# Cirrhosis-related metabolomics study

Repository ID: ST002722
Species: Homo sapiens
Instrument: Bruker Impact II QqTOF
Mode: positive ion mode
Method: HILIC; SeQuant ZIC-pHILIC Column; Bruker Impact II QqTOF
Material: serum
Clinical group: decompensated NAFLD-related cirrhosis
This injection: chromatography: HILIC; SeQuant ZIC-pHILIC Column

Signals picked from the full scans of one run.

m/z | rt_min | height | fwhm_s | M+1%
328.241 | 2.41 | 1.5e4 | 15 | 34
372.266 | 2.41 | 1.3e4 | 18 | 23
193.149 | 2.41 | 1.0e4 | 15 | -
311.214 | 2.41 | 7.6e3 | 15 | -
618.417 | 2.41 | 4.3e3 | 15 | -
173.123 | 2.41 | 3.2e3 | 33 | -
267.187 | 2.46 | 2.3e4 | 15 | 15
223.160 | 2.46 | 2.0e4 | 12 | 18
197.123 | 2.46 | 6.2e3 | 15 | -
593.342 | 2.46 | 5.9e3 | 27 | 36
284.214 | 2.46 | 5.5e3 | 12 | -
472.320 | 2.46 | 5.5e3 | 18 | -
392.235 | 2.46 | 5.2e3 | 12 | -
516.348 | 2.46 | 5.1e3 | 15 | -
560.373 | 2.46 | 4.9e3 | 12 | -
428.294 | 2.46 | 4.0e3 | 15 | -
375.210 | 2.46 | 3.9e3 | 12 | -
648.428 | 2.46 | 3.6e3 | 15 | -
730.517 | 2.46 | 3.1e3 | 48 | -
591.324 | 2.46 | 2.9e3 | 39 | -
446.303 | 2.46 | 2.9e3 | 18 | -
215.134 | 2.51 | 4.8e4 | 15 | 13
358.251 | 2.51 | 5.8e3 | 15 | -
904.601 | 2.51 | 5.8e3 | 95 | 58
502.331 | 2.51 | 5.8e3 | 12 | -
297.198 | 2.51 | 5.3e3 | 15 | -
402.276 | 2.51 | 4.2e3 | 15 | -
546.358 | 2.51 | 4.1e3 | 15 | -
378.220 | 2.51 | 3.1e3 | 15 | -
852.571 | 2.51 | 3.0e3 | 83 | -
172.139 | 2.51 | 3.0e3 | 24 | -
233.145 | 2.57 | 8.5e4 | 15 | 12
461.282 | 2.57 | 1.9e4 | 21 | 28
443.272 | 2.57 | 1.1e4 | 21 | -
250.172 | 2.57 | 9.4e3 | 15 | -
314.224 | 2.57 | 7.5e3 | 18 | -
129.059 | 2.57 | 6.3e3 | 15 | -
458.304 | 2.57 | 6.1e3 | 12 | -
414.278 | 2.57 | 5.6e3 | 12 | -
520.348 | 2.57 | 5.5e3 | 21 | 25
245.146 | 2.57 | 5.4e3 | 15 | -
147.070 | 2.57 | 4.1e3 | 12 | -
315.225 | 2.57 | 4.1e3 | 18 | -
227.134 | 2.57 | 3.9e3 | 27 | -
155.112 | 2.57 | 3.5e3 | 27 | -
370.250 | 2.57 | 3.4e3 | 12 | -
564.369 | 2.57 | 3.2e3 | 15 | -
608.394 | 2.57 | 2.9e3 | 15 | -
253.171 | 2.62 | 1.6e4 | 18 | -
447.266 | 2.62 | 9.2e3 | 18 | 30
400.262 | 2.62 | 5.5e3 | 15 | 32
415.240 | 2.62 | 5.2e3 | 18 | 30
476.312 | 2.62 | 4.7e3 | 18 | -
429.256 | 2.62 | 4.6e3 | 15 | -
432.288 | 2.62 | 4.5e3 | 18 | -
488.315 | 2.62 | 4.2e3 | 15 | -
356.236 | 2.62 | 4.2e3 | 12 | -
532.341 | 2.62 | 2.8e3 | 12 | -
201.118 | 2.67 | 3.7e4 | 21 | 13
209.145 | 2.67 | 1.9e4 | 15 | 10
433.251 | 2.67 | 8.9e3 | 18 | 27
179.133 | 2.67 | 8.4e3 | 15 | -
388.261 | 2.67 | 7.9e3 | 18 | 21
442.169 | 2.67 | 5.9e3 | 21 | 33
216.165 | 2.67 | 5.7e3 | 15 | -
157.091 | 2.67 | 5.3e3 | 27 | -
422.247 | 2.67 | 5.2e3 | 15 | 23
216.202 | 2.67 | 4.6e3 | 15 | -
405.219 | 2.67 | 3.6e3 | 18 | -
219.129 | 2.72 | 4.1e4 | 12 | 14
344.235 | 2.72 | 1.7e4 | 18 | 20
665.255 | 2.72 | 7.8e3 | 30 | 41
105.095 | 2.72 | 6.2e3 | 9 | -
315.141 | 2.72 | 3.4e3 | 54 | -
327.208 | 2.72 | 3.4e3 | 15 | -
419.235 | 2.72 | 3.4e3 | 18 | -
143.075 | 2.72 | 3.2e3 | 27 | -
386.246 | 2.72 | 3.0e3 | 15 | -
430.270 | 2.72 | 3.0e3 | 18 | -
139.081 | 2.72 | 2.7e3 | 15 | -
300.209 | 2.76 | 2.5e4 | 15 | 30
283.182 | 2.76 | 2.0e4 | 18 | 15
226.187 | 2.76 | 2.0e4 | 12 | -
244.198 | 2.76 | 1.9e4 | 15 | -
287.192 | 2.76 | 9.4e3 | 12 | 21
269.182 | 2.76 | 4.1e3 | 15 | -
305.204 | 2.76 | 3.8e3 | 15 | -
187.102 | 2.81 | 3.7e5 | 15 | 10
169.091 | 2.81 | 1.2e5 | 15 | 11
204.129 | 2.81 | 6.8e4 | 21 | 13
123.085 | 2.81 | 6.0e4 | 15 | 9
239.156 | 2.81 | 5.9e4 | 15 | 14
151.081 | 2.81 | 5.2e4 | 15 | 8
183.107 | 2.81 | 1.8e4 | 15 | 13
141.096 | 2.81 | 1.3e4 | 15 | -
95.090 | 2.81 | 7.7e3 | 15 | -
190.113 | 2.81 | 5.2e3 | 35 | -
105.074 | 2.81 | 4.7e3 | 18 | -
256.181 | 2.86 | 1.2e4 | 15 | -
205.113 | 2.86 | 1.0e4 | 12 | -
185.087 | 2.86 | 2.8e3 | 41 | -
273.177 | 2.92 | 1.5e5 | 15 | 14
291.187 | 2.92 | 6.4e4 | 15 | 18
255.166 | 2.92 | 3.8e4 | 15 | -
271.161 | 2.92 | 1.1e4 | 18 | 19
308.214 | 2.92 | 1.0e4 | 12 | -
289.172 | 2.92 | 6.2e3 | 15 | -
598.389 | 2.92 | 5.3e3 | 12 | -
253.150 | 2.92 | 3.3e3 | 18 | -
195.129 | 2.97 | 1.2e5 | 15 | 9
165.117 | 2.97 | 1.1e4 | 15 | -
212.170 | 2.97 | 5.8e3 | 15 | -
89.064 | 2.97 | 4.8e3 | 15 | -
133.091 | 2.97 | 4.7e3 | 21 | -
212.156 | 2.97 | 4.7e3 | 12 | -
301.126 | 2.97 | 3.0e3 | 24 | -
259.161 | 3.02 | 2.7e4 | 15 | 14
155.076 | 3.02 | 9.4e3 | 21 | -
277.171 | 3.02 | 7.8e3 | 15 | -
184.139 | 3.02 | 7.6e3 | 15 | -
202.150 | 3.02 | 5.9e3 | 15 | -
173.086 | 3.06 | 2.7e4 | 21 | 11
114.096 | 3.06 | 1.9e4 | 15 | -
241.150 | 3.06 | 8.4e3 | 12 | -
201.166 | 3.06 | 6.3e3 | 15 | -
137.065 | 3.06 | 4.5e3 | 21 | -
271.249 | 3.11 | 5.7e3 | 23 | 23
198.155 | 3.11 | 5.0e3 | 12 | -
144.107 | 3.11 | 3.1e3 | 14 | -
500.330 | 3.16 | 4.7e3 | 26 | 36
245.145 | 3.21 | 3.7e4 | 18 | 12
227.134 | 3.21 | 3.6e4 | 18 | 16
263.156 | 3.21 | 9.4e3 | 18 | 17
243.130 | 3.21 | 4.8e3 | 21 | -
185.134 | 3.41 | 1.9e5 | 15 | 11
151.102 | 3.41 | 5.2e4 | 12 | 7
126.096 | 3.41 | 1.7e4 | 15 | 9
125.112 | 3.41 | 7.9e3 | 15 | -
89.064 | 3.41 | 5.9e3 | 15 | -
143.123 | 3.41 | 5.2e3 | 15 | -
168.129 | 3.41 | 4.9e3 | 15 | -
333.152 | 3.46 | 5.8e3 | 29 | 23
79.025 | 3.46 | 3.4e3 | 15 | -
187.149 | 3.50 | 4.5e3 | 18 | -
100.080 | 3.55 | 6.8e4 | 15 | 6
114.071 | 3.55 | 4.1e3 | 125 | -
178.095 | 3.55 | 4.0e3 | 20 | -
633.265 | 3.60 | 3.1e3 | 41 | -
159.071 | 3.65 | 4.1e3 | 24 | -
188.134 | 3.65 | 2.9e3 | 24 | -
153.096 | 3.70 | 4.1e3 | 65 | -
176.097 | 3.70 | 3.4e3 | 24 | -
118.091 | 3.75 | 8.2e3 | 18 | -
232.034 | 3.80 | 1.0e4 | 30 | 11
271.172 | 3.80 | 3.8e3 | 27 | -
152.076 | 3.85 | 1.5e4 | 18 | 9
249.061 | 3.85 | 4.7e3 | 30 | -
173.134 | 3.90 | 5.8e3 | 15 | -
174.118 | 3.95 | 7.9e3 | 21 | -
257.156 | 3.95 | 2.8e3 | 18 | -
181.078 | 4.00 | 5.9e4 | 18 | 8
231.129 | 4.00 | 1.4e4 | 47 | 14
213.118 | 4.00 | 1.1e4 | 71 | 19
170.123 | 4.00 | 4.4e3 | 27 | -
164.079 | 4.00 | 3.8e3 | 15 | -
217.113 | 4.05 | 1.6e4 | 24 | 11
234.140 | 4.05 | 4.9e3 | 27 | -
199.103 | 4.09 | 1.4e4 | 24 | 15
134.065 | 4.24 | 2.0e4 | 27 | 10
450.329 | 4.24 | 1.2e4 | 24 | 31
128.076 | 4.24 | 6.9e3 | 21 | -
151.092 | 4.24 | 5.2e3 | 21 | -
899.645 | 4.24 | 3.7e3 | 15 | 69
467.356 | 4.24 | 3.6e3 | 24 | -
432.319 | 4.24 | 3.5e3 | 24 | -
155.087 | 4.29 | 1.2e4 | 27 | 9
490.215 | 4.29 | 4.7e3 | 12 | -
760.590 | 4.29 | 3.2e3 | 21 | -
183.118 | 4.34 | 1.5e4 | 9 | -
464.200 | 4.34 | 8.5e3 | 12 | -
703.584 | 4.34 | 7.6e3 | 18 | 45
160.102 | 4.39 | 5.6e3 | 12 | -
701.569 | 4.39 | 3.9e3 | 15 | 47
133.091 | 4.39 | 3.8e3 | 12 | -
524.379 | 4.44 | 4.9e4 | 25 | 32
522.363 | 4.44 | 4.1e4 | 28 | 29
150.063 | 4.44 | 2.1e4 | 12 | 11
86.064 | 4.44 | 1.7e4 | 12 | -
544.348 | 4.44 | 1.2e4 | 25 | 31
546.363 | 4.44 | 8.2e3 | 19 | 31
136.044 | 4.44 | 6.1e3 | 19 | -
520.348 | 4.49 | 6.3e4 | 31 | 29
153.071 | 4.49 | 4.3e4 | 51 | 8
991.683 | 4.49 | 1.1e4 | 16 | 61
154.055 | 4.49 | 3.8e3 | 12 | -
496.348 | 4.54 | 2.0e5 | 31 | 25
494.332 | 4.54 | 1.0e4 | 34 | 32
123.060 | 4.63 | 5.6e3 | 22 | -
171.107 | 4.71 | 5.9e3 | 40 | -
206.145 | 4.71 | 2.9e3 | 40 | 17
203.098 | 4.81 | 4.6e4 | 20 | 11
185.087 | 4.81 | 3.5e4 | 22 | 10
220.124 | 4.81 | 2.0e4 | 20 | 13
189.118 | 4.81 | 8.2e3 | 37 | -
121.069 | 4.81 | 3.3e3 | 20 | -
116.075 | 4.81 | 3.2e3 | 55 | -
633.265 | 4.86 | 7.2e3 | 34 | 39
149.065 | 4.86 | 6.1e3 | 17 | -
167.076 | 4.86 | 5.4e3 | 20 | -
223.124 | 4.95 | 3.6e3 | 23 | -
160.102 | 5.00 | 1.1e4 | 17 | -
100.080 | 5.00 | 1.0e4 | 20 | -
142.091 | 5.00 | 2.9e3 | 20 | -
547.313 | 5.05 | 5.2e3 | 23 | 28
271.172 | 5.05 | 3.5e3 | 26 | -
173.123 | 5.10 | 5.9e3 | 32 | -
191.133 | 5.10 | 4.3e3 | 30 | -
137.101 | 5.10 | 3.9e3 | 27 | -
526.273 | 5.15 | 3.0e3 | 32 | 33
155.112 | 5.20 | 8.5e3 | 30 | 13
257.157 | 5.25 | 4.6e3 | 18 | -
546.263 | 5.25 | 3.1e3 | 21 | -
176.079 | 5.30 | 1.1e4 | 33 | 10
180.071 | 5.30 | 6.0e3 | 15 | -
190.056 | 5.30 | 4.9e3 | 24 | -
105.038 | 5.30 | 4.2e3 | 12 | -
450.329 | 5.35 | 1.8e4 | 21 | 30
209.054 | 5.35 | 6.5e3 | 15 | -
467.356 | 5.35 | 5.3e3 | 21 | 34
432.318 | 5.35 | 5.0e3 | 24 | 32
899.645 | 5.40 | 6.2e3 | 18 | -
245.156 | 5.40 | 5.1e3 | 15 | -
945.665 | 5.40 | 3.8e3 | 30 | 66
777.549 | 5.40 | 3.0e3 | 30 | -
243.140 | 5.45 | 1.4e4 | 12 | -
490.214 | 5.45 | 4.0e3 | 15 | -
806.575 | 5.45 | 2.8e3 | 39 | 79
758.579 | 5.50 | 1.8e4 | 108 | 48
782.578 | 5.50 | 5.9e3 | 102 | 45
209.108 | 5.50 | 5.6e3 | 15 | -
786.609 | 5.50 | 5.1e3 | 108 | 52
784.595 | 5.50 | 5.1e3 | 108 | 54
146.086 | 5.55 | 1.4e4 | 15 | -
464.199 | 5.55 | 1.4e4 | 12 | -
86.064 | 5.55 | 9.3e3 | 9 | -
701.568 | 5.55 | 7.1e3 | 96 | 36
704.587 | 5.55 | 6.6e3 | 105 | 29
130.055 | 5.59 | 7.9e3 | 15 | -
520.348 | 5.65 | 1.1e5 | 52 | 29
524.379 | 5.65 | 7.4e4 | 84 | 29
522.363 | 5.65 | 6.6e4 | 66 | 30
265.125 | 5.65 | 5.2e4 | 9 | -
991.683 | 5.65 | 5.0e4 | 15 | 50
544.349 | 5.65 | 1.6e4 | 38 | 35
546.363 | 5.65 | 8.5e3 | 47 | 32
510.364 | 5.65 | 4.9e3 | 63 | 30
990.671 | 5.65 | 4.2e3 | 12 | -
961.658 | 5.65 | 4.2e3 | 15 | -
496.348 | 5.70 | 5.6e5 | 55 | 23
494.333 | 5.70 | 2.8e4 | 41 | 29
468.316 | 5.70 | 1.7e4 | 44 | 29
482.332 | 5.70 | 8.3e3 | 35 | -
502.302 | 5.70 | 8.1e3 | 12 | 26
480.316 | 5.70 | 6.4e3 | 14 | 27
973.638 | 5.70 | 6.2e3 | 12 | 52
466.325 | 5.70 | 4.5e3 | 9 | 37
518.332 | 5.70 | 4.3e3 | 72 | 33
963.652 | 5.70 | 3.8e3 | 15 | -
586.367 | 5.70 | 3.6e3 | 29 | 35
997.637 | 5.70 | 3.4e3 | 12 | 60
526.302 | 5.70 | 2.8e3 | 12 | -
482.368 | 5.70 | 2.7e3 | 87 | -
478.301 | 5.74 | 2.0e4 | 17 | 28
454.300 | 5.74 | 8.0e3 | 17 | 23
512.344 | 5.79 | 8.5e3 | 32 | 31
73.068 | 5.79 | 3.5e3 | 88 | -
646.425 | 5.89 | 7.5e3 | 17 | 49
629.403 | 5.89 | 3.2e3 | 23 | 47
116.075 | 5.98 | 5.6e3 | 14 | -
220.124 | 6.03 | 4.0e3 | 20 | -
632.409 | 6.03 | 2.9e3 | 20 | 51
132.071 | 6.18 | 7.5e3 | 20 | -
114.060 | 6.18 | 3.5e3 | 20 | -
151.067 | 6.37 | 4.5e3 | 11 | -
205.071 | 6.42 | 2.7e3 | 31 | -
120.070 | 6.46 | 1.7e4 | 28 | -
240.109 | 6.64 | 7.4e3 | 15 | -
643.388 | 6.64 | 3.5e3 | 20 | 47
186.118 | 6.83 | 4.8e3 | 15 | 11
128.076 | 6.83 | 4.4e3 | 15 | -
181.059 | 6.90 | 1.6e4 | 10 | 9
162.064 | 6.90 | 7.2e3 | 27 | -
271.099 | 6.90 | 2.9e3 | 12 | -
113.039 | 6.99 | 1.4e4 | 11 | -
245.083 | 6.99 | 4.4e3 | 13 | -
273.091 | 7.08 | 3.1e3 | 9 | -
137.051 | 7.11 | 2.0e5 | 11 | 6
115.055 | 7.14 | 3.0e3 | 12 | -
121.077 | 7.14 | 2.7e4 | 11 | -
153.046 | 7.25 | 4.4e3 | 12 | -
247.151 | 7.30 | 1.2e4 | 20 | 15
182.087 | 7.55 | 4.3e3 | 14 | -
375.147 | 7.55 | 3.6e3 | 14 | -
142.092 | 7.60 | 4.0e3 | 12 | -
130.055 | 7.65 | 4.6e4 | 21 | 5
148.048 | 7.65 | 2.1e4 | 24 | 7
84.049 | 7.65 | 4.4e3 | 18 | -
137.051 | 7.70 | 1.0e5 | 12 | 6
158.123 | 7.70 | 2.1e4 | 18 | 9
269.095 | 7.70 | 1.7e4 | 15 | 14
537.179 | 7.70 | 1.4e4 | 12 | 30
178.092 | 7.70 | 4.9e3 | 12 | -
224.135 | 7.75 | 3.2e3 | 12 | -
114.060 | 7.80 | 3.4e3 | 9 | -
132.107 | 7.85 | 2.0e4 | 11 | 8
144.107 | 7.98 | 7.6e5 | 13 | 7
287.203 | 7.98 | 3.8e4 | 10 | 17
864.420 | 7.98 | 1.2e4 | 18 | 49
432.717 | 7.99 | 5.5e3 | 12 | 47
130.091 | 8.03 | 4.1e4 | 10 | 8
261.188 | 8.10 | 2.7e4 | 7 | 15
118.091 | 8.15 | 1.4e6 | 14 | 6
235.172 | 8.15 | 1.5e5 | 11 | 12
182.109 | 8.15 | 2.1e4 | 14 | 7
352.251 | 8.15 | 5.4e3 | 10 | -
245.084 | 8.25 | 8.1e3 | 12 | 16
209.062 | 8.25 | 4.2e3 | 9 | -
130.091 | 8.34 | 4.0e4 | 13 | 7
84.085 | 8.34 | 3.2e3 | 15 | -
317.214 | 8.39 | 6.8e3 | 14 | 21
138.060 | 8.61 | 4.4e4 | 11 | 8
160.103 | 8.61 | 8.4e3 | 9 | -
148.102 | 8.61 | 7.7e3 | 14 | -
153.081 | 8.70 | 4.7e3 | 14 | -
152.062 | 8.70 | 4.2e3 | 17 | -
104.075 | 8.74 | 5.5e4 | 11 | 5
146.087 | 8.74 | 1.9e4 | 11 | 6
345.137 | 8.74 | 1.4e4 | 20 | 14
152.076 | 8.79 | 1.6e4 | 20 | -
156.082 | 8.79 | 1.3e4 | 14 | 10
328.110 | 8.79 | 1.1e4 | 20 | 18
493.190 | 8.89 | 1.2e4 | 12 | 27
166.092 | 8.94 | 4.4e5 | 15 | 9
120.086 | 8.94 | 2.3e5 | 15 | 9
149.065 | 8.94 | 1.1e4 | 15 | -
103.059 | 8.94 | 6.8e3 | 15 | -
131.054 | 8.94 | 5.0e3 | 18 | -
229.161 | 8.99 | 1.3e4 | 21 | -
443.174 | 8.99 | 6.9e3 | 15 | -
863.875 | 8.99 | 5.3e3 | 12 | 88
116.075 | 9.04 | 1.6e6 | 15 | 6
70.069 | 9.04 | 9.0e4 | 15 | 5
212.102 | 9.04 | 5.5e4 | 33 | 10
231.141 | 9.04 | 1.3e4 | 9 | -
327.166 | 9.04 | 8.9e3 | 15 | 22
838.868 | 9.04 | 8.5e3 | 27 | 77
138.058 | 9.04 | 4.7e3 | 9 | -
813.860 | 9.09 | 2.5e4 | 12 | 88
756.328 | 9.09 | 8.4e3 | 15 | 87
781.336 | 9.14 | 5.9e3 | 21 | 73
698.796 | 9.19 | 2.7e4 | 15 | 84
707.311 | 9.19 | 2.0e4 | 15 | 77
148.102 | 9.19 | 1.8e4 | 12 | 6
74.027 | 9.19 | 3.3e3 | 9 | -
715.824 | 9.19 | 3.3e3 | 15 | 68
772.857 | 9.24 | 4.8e3 | 15 | -
150.064 | 9.29 | 1.7e5 | 12 | 6
130.091 | 9.29 | 1.4e5 | 12 | 7
133.037 | 9.29 | 4.0e4 | 12 | 8
104.057 | 9.29 | 3.3e4 | 12 | -
119.021 | 9.29 | 3.0e4 | 12 | -
829.891 | 9.29 | 1.2e4 | 12 | 85
764.344 | 9.29 | 1.0e4 | 15 | 78
136.048 | 9.29 | 8.8e3 | 12 | -
102.059 | 9.29 | 3.5e3 | 12 | -
84.085 | 9.29 | 3.3e3 | 12 | -
189.129 | 9.34 | 1.6e4 | 12 | -
760.593 | 9.34 | 1.0e4 | 39 | 47
132.107 | 9.39 | 7.5e5 | 18 | 6
86.100 | 9.39 | 3.2e5 | 15 | 6
223.099 | 9.39 | 7.0e4 | 12 | 8
354.195 | 9.39 | 2.6e4 | 12 | -
209.099 | 9.39 | 2.5e4 | 15 | 14
758.579 | 9.39 | 2.2e4 | 42 | 51
703.584 | 9.39 | 1.2e4 | 39 | -
192.072 | 9.39 | 9.8e3 | 15 | -
784.594 | 9.39 | 6.1e3 | 39 | 54
782.579 | 9.39 | 4.6e3 | 30 | 59
229.125 | 9.39 | 3.1e3 | 21 | -
175.114 | 9.44 | 9.5e4 | 15 | -
786.610 | 9.44 | 1.1e4 | 30 | 43
312.173 | 9.44 | 5.1e3 | 15 | -
129.107 | 9.44 | 4.0e3 | 12 | -
822.880 | 9.44 | 3.5e3 | 12 | -
118.091 | 9.49 | 8.3e5 | 12 | 6
182.087 | 9.49 | 5.0e5 | 9 | 10
205.104 | 9.49 | 3.4e5 | 9 | 11
72.085 | 9.49 | 3.3e5 | 12 | -
188.077 | 9.49 | 2.0e5 | 9 | -
165.060 | 9.49 | 1.1e5 | 9 | -
